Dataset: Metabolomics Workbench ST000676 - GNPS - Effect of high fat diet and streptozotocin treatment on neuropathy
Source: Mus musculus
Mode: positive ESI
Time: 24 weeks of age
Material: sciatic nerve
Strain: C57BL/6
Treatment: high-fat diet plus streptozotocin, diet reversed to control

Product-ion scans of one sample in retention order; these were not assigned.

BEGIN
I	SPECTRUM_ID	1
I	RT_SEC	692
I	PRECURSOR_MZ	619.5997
#peak_mz	RA %
71.087	1
88.116	1
477.211	2
525.911	1
559.160	1
559.940	2
602.313	1
619.602	100
END

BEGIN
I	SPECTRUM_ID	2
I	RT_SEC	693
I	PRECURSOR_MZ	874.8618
#peak_mz	RA %
184.073	15
185.076	3
575.504	100
575.574	15
576.508	3
577.518	53
577.592	4
601.519	61
603.534	32
603.607	8
689.645	91
816.648	3
839.755	2
857.760	13
END

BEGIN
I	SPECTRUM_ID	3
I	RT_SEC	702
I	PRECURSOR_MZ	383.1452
#peak_mz	RA %
301.141	100
365.317	1
383.143	10
END

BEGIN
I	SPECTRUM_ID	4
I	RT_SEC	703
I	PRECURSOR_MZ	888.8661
#peak_mz	RA %
184.074	3
533.528	5
561.566	3
589.517	12
589.592	39
591.529	4
591.608	9
601.519	5
603.534	5
617.624	23
703.658	11
801.555	3
871.913	2
888.872	100
END

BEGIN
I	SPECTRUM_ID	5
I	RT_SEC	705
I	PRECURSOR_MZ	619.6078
#peak_mz	RA %
71.087	1
85.099	1
88.114	1
515.170	1
542.919	1
559.232	1
584.499	1
617.636	1
619.602	100
END

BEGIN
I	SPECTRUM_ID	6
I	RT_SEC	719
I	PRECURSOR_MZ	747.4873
#peak_mz	RA %
184.073	7
185.076	1
463.223	1
605.552	1
606.555	16
627.532	2
632.551	1
632.580	1
649.517	17
747.495	100
END

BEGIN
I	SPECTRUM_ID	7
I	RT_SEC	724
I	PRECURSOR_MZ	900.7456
#peak_mz	RA %
184.072	10
599.503	3
600.512	2
601.519	100
602.526	3
603.535	49
715.655	2
865.765	2
883.775	15
END

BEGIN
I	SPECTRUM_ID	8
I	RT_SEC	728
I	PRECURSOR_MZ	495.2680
#peak_mz	RA %
102.128	1
301.142	4
406.406	4
407.408	10
413.267	100
424.433	1
477.232	4
477.474	1
478.481	10
495.266	33
END

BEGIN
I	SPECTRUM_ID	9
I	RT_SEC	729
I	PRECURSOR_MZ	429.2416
#peak_mz	RA %
59.064	1
88.111	2
102.129	1
268.261	1
308.974	1
321.209	1
346.965	2
368.954	1
369.200	2
369.230	1
371.165	4
383.329	25
393.939	1
429.241	100
END

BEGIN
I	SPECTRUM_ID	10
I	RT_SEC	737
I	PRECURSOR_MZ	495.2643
#peak_mz	RA %
102.127	1
301.141	5
406.406	4
407.409	10
413.267	100
424.436	1
477.233	5
477.481	2
478.480	7
495.266	29
END

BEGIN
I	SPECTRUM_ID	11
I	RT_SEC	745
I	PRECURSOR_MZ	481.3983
#peak_mz	RA %
88.113	40
89.116	20
167.993	14
168.994	9
301.143	15
317.120	11
340.297	41
413.266	40
421.000	5
421.264	6
439.225	11
463.250	9
464.456	5
481.404	100
END
